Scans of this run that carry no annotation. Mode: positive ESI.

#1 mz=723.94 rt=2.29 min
473.9594	100
464.9592	59
696.9297	24
465.9558	9
687.9232	6
446.9484	3
465.0243	2
223.9772	2
474.9569	2
241.9883	2
228.8467	1
250.9897	1
696.8140	1
187.9860	1

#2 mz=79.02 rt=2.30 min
79.0222	100
63.9988	63
61.0118	19
62.0196	5
62.9911	2

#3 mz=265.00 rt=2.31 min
241.9883	100
223.9776	58
256.0041	34
196.9666	2
237.9927	2
251.9842	1
214.9786	1

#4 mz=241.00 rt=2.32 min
213.9932	100
232.0039	77
223.9777	54

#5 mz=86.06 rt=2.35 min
86.0610	100
68.0506	77
58.0663	27
69.0540	1
53.0033	1

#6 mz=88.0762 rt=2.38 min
88.0765	100
70.0661	26
72.0454	13
71.0695	1

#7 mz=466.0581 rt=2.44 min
466.0593	100
243.0885	59
244.0925	4
395.0596	3
457.0582	3
241.9891	2
439.0474	2
141.1142	2
216.0790	2
172.0880	2
223.9787	2
244.0708	1
386.0590	1
200.0830	1

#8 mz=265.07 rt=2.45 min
241.9883	100
223.9776	52
256.0039	35
237.9933	2
196.9668	2
214.9767	1
242.9911	1

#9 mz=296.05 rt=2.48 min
184.0198	100
250.9884	74
240.0831	55
269.0363	47
59.0502	10
88.0766	8
87.0451	7
233.1754	6
117.0908	5
241.9872	5
205.1802	5
101.0600	5
224.1372	4
82.1161	4

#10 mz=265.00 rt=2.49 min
241.9883	100
223.9776	58
256.0040	35
237.9927	2
196.9670	2
214.9779	1
251.9841	1

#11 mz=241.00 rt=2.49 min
213.9934	100
232.0041	70
223.9776	53
209.0610	5
196.9668	4

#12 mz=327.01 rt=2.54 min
98.9850	100
174.9929	47
251.0012	19
327.0093	1

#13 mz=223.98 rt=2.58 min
149.0241	100
177.0552	55
150.0270	11
143.0943	8
223.9778	8
59.0504	8
148.1667	7

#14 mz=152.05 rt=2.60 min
152.0479	100
134.0607	19
59.0741	16
58.0663	11
89.0607	6
132.9371	1
111.0674	1
59.0503	1
136.8710	1

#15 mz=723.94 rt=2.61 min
473.9603	100
464.9590	53
696.9286	29
465.9523	8
446.9481	4
687.9250	2
250.9874	2
688.7640	2
342.2310	2
53.0275	2
80.0798	2

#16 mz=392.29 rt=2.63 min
149.0240	100
167.0345	33
71.0866	23
150.0273	18
57.0710	10
141.1140	5
168.0377	5
279.1598	5
378.1516	4
142.1183	4
113.1330	3
72.0897	3
280.1615	1

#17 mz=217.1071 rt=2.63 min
217.1069	100
173.0815	46
155.0710	30
111.0448	16
129.0552	8
199.0973	7
89.0606	7
101.0607	3
130.0333	3
201.1122	3
201.9584	2
83.0502	1

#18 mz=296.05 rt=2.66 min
184.0200	100
240.0831	54
250.9880	38
269.0352	25
88.0768	20
59.0503	5
132.8347	5
72.9779	4
140.9050	4
76.8976	3
52.0555	3

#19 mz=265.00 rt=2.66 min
241.9884	100
223.9777	50
256.0041	34
237.9926	2
214.9756	2
196.9670	2
251.9837	1

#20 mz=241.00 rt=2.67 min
213.9931	100
232.0036	60
223.9778	55
209.0605	12
196.9678	3
103.0401	3

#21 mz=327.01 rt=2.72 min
98.9850	100
174.9927	58
251.0009	24
327.0094	4
116.9956	2

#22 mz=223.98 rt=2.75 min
149.0239	100
177.0553	58
150.0275	10
156.0285	7
223.9779	7
178.0597	7
117.9133	7
89.0605	7
196.9682	6
82.0791	6

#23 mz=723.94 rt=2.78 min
473.9594	100
464.9584	51
696.9297	22
465.9547	11
446.9477	5
687.9238	4
223.9760	3
212.8983	2
436.8885	2
338.9127	2
496.0464	2
229.8314	2

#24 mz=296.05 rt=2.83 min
184.0199	100
250.9887	51
240.0826	48
269.0354	28
88.0767	19
59.0503	6
255.0797	5
87.0451	5
243.0043	5
101.0606	5
224.2235	5
183.0797	4
250.2662	4
51.9777	3

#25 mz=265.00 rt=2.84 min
241.9881	100
223.9775	49
256.0038	32
196.9662	2
237.9929	2
251.9837	1
214.9780	1

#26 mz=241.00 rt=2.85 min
213.9932	100
232.0040	72
223.9775	53
209.0602	14
195.1236	5
231.9821	4
196.9676	3
103.0761	3

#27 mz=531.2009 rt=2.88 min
141.1139	100
391.0952	48
531.2019	22
142.1174	4
112.0878	3
461.1463	3
98.0722	1

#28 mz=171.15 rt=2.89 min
171.1502	100
89.0718	45
72.0454	21
83.0865	5
55.0555	2
107.0865	2
101.0606	1
109.1019	1
111.0450	1
73.0490	1
90.0753	1
97.1021	1
135.0809	1
153.0920	1

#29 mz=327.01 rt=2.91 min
98.9850	100
174.9927	67
251.0007	33
327.0087	4
250.9744	1

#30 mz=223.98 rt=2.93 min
149.0239	100
177.0556	57
201.9977	10
178.0583	9
223.9763	7
150.0279	7
102.8951	6
66.0805	5
73.9675	5
56.9960	5
73.0602	5

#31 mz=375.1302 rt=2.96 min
375.1309	100
243.0884	23
357.1202	17
358.1230	2
97.0291	2
345.1200	2
244.0918	2
285.0992	2
73.0294	1
339.1101	1
115.0394	1
85.0291	1

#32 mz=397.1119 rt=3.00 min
397.1133	100
265.0705	46
155.0321	19
307.0806	7
266.0730	2
74.0976	2
279.0883	1
375.7531	1
103.0103	1
245.2875	1
191.1387	1
173.0219	1
147.0338	1
91.8932	1

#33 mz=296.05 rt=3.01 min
184.0197	100
250.9889	56
240.0827	53
269.0352	34
88.0765	10
59.0503	8
270.1162	5
110.1234	4

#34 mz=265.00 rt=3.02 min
241.9882	100
223.9776	47
256.0039	31
237.9928	2
196.9664	2
251.9841	1
242.9913	1

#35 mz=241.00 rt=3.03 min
213.9931	100
232.0039	82
223.9776	64
209.0605	9
196.9663	5
89.0605	3

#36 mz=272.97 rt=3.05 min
272.9703	100
196.9543	2

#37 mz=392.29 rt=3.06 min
149.0239	100
167.0345	30
71.0865	22
150.0272	18
57.0710	10
141.1139	8
168.0378	6
142.1179	5
375.1312	5
279.1596	3
113.1331	3
72.0899	2
280.1633	2
243.0888	2

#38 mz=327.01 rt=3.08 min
98.9850	100
174.9928	52
251.0011	24
327.0083	2

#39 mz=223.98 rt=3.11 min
149.0240	100
177.0556	49
196.9663	9
178.0584	7
183.1512	7
59.0502	6
167.9940	6
150.0276	6
89.0602	6
69.0477	5
78.9984	5
56.9680	4

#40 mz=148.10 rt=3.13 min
130.0868	100
148.0973	37
121.0291	23
123.9649	14
73.0658	2
131.0901	2
105.0343	2
88.0764	2
64.9283	2
65.0397	2
124.9681	2
59.0502	1
85.0535	1
130.9254	1

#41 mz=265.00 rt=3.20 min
241.9882	100
223.9774	50
256.0038	35
237.9928	3
196.9667	2
214.9776	2

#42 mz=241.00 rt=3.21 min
213.9932	100
232.0037	72
223.9775	48
209.0607	9
195.1232	4
103.0397	3
103.0760	2
231.9799	2

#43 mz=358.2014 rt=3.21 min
191.1072	100
358.2025	38
161.0965	11
192.1101	7
135.0807	5
173.0969	2
330.9212	2

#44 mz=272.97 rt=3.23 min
272.9708	100
58.0662	3
212.8868	2
126.0920	1

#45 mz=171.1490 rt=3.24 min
171.1497	100
89.0718	57
72.0454	22
83.0865	6
101.0604	2
55.0553	1
107.0862	1
111.0450	1
109.1018	1
97.1018	1
153.0912	1
125.0966	1
129.0547	1
90.0752	1

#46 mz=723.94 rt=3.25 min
473.9592	100
464.9590	57
696.9248	24
465.9543	6
473.8938	4
530.7543	4
382.2050	3
546.3167	2
58.0378	2

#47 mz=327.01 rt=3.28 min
98.9850	100
174.9928	55
251.0010	20
327.0095	4
116.9955	1

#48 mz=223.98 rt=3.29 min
149.0240	100
177.0552	54
178.0580	9
223.9778	9
150.0279	8
212.8858	7
69.0454	6
72.9023	5
51.9219	4

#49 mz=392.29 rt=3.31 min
149.0239	100
167.0344	27
71.0865	22
150.0272	18
57.0710	11
141.1140	10
142.1185	5
168.0377	5
279.1599	4
113.1331	3
375.1303	2
72.0900	2

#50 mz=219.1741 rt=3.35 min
219.1751	100
187.2049	21
205.1594	4
144.1631	4
203.1436	4
136.9406	1
143.1484	1
85.0293	1
205.0829	1
129.8646	1
150.9146	1

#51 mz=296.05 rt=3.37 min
184.0198	100
250.9890	73
240.0829	58
269.0361	35
88.0766	18
59.0503	9
223.9777	7
87.0452	6
241.9874	5
61.0072	4

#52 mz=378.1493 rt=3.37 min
360.1201	100
361.1234	48
378.1495	16
229.0974	7
257.1051	7
334.1399	7
317.1137	7
300.0976	5
362.1235	3
282.0881	3
318.1191	3
258.1069	3
230.1014	2
274.1184	2

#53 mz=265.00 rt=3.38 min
241.9882	100
223.9776	48
256.0039	32
237.9926	2
196.9656	2
251.9836	1
214.9776	1

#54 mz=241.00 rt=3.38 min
213.9932	100
232.0039	69
223.9776	42
195.1238	4
209.0613	3

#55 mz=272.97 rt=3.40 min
272.9707	100
58.0662	7
203.0328	2
108.9318	2
94.1326	2
80.9751	1
62.9078	1

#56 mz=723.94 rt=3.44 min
473.9594	100
464.9599	52
696.9302	26
446.9494	5
687.9249	4
465.9539	4
473.8943	4
350.3001	3
55.9257	2

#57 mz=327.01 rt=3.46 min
98.9849	100
174.9927	52
251.0010	22
327.0077	2

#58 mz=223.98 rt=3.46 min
149.0238	100
177.0552	57
150.0278	9
178.0580	8
127.0917	6
59.0502	5
64.0707	4

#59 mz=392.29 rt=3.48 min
149.0238	100
167.0344	25
71.0865	22
150.0272	16
57.0710	11
141.1138	6
168.0380	5
142.1182	5
279.1604	4
113.1332	3
375.1281	2
72.0899	1

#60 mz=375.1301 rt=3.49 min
375.1311	100
243.0883	27
357.1205	17
97.0292	8
285.0987	5
339.1093	4
115.0396	3
73.0295	3
244.0924	3
352.9034	2
358.1218	2
85.0293	2
357.1642	1
297.1009	1

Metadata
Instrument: Q Exactive
Study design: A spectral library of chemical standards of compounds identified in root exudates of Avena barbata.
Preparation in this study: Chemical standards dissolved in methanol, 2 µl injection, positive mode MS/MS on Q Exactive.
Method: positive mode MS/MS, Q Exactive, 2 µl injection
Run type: standard
Extract: methanol
Material: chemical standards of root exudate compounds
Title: Library of exudate compounds
Keywords: Exudates, compounds, LCMS
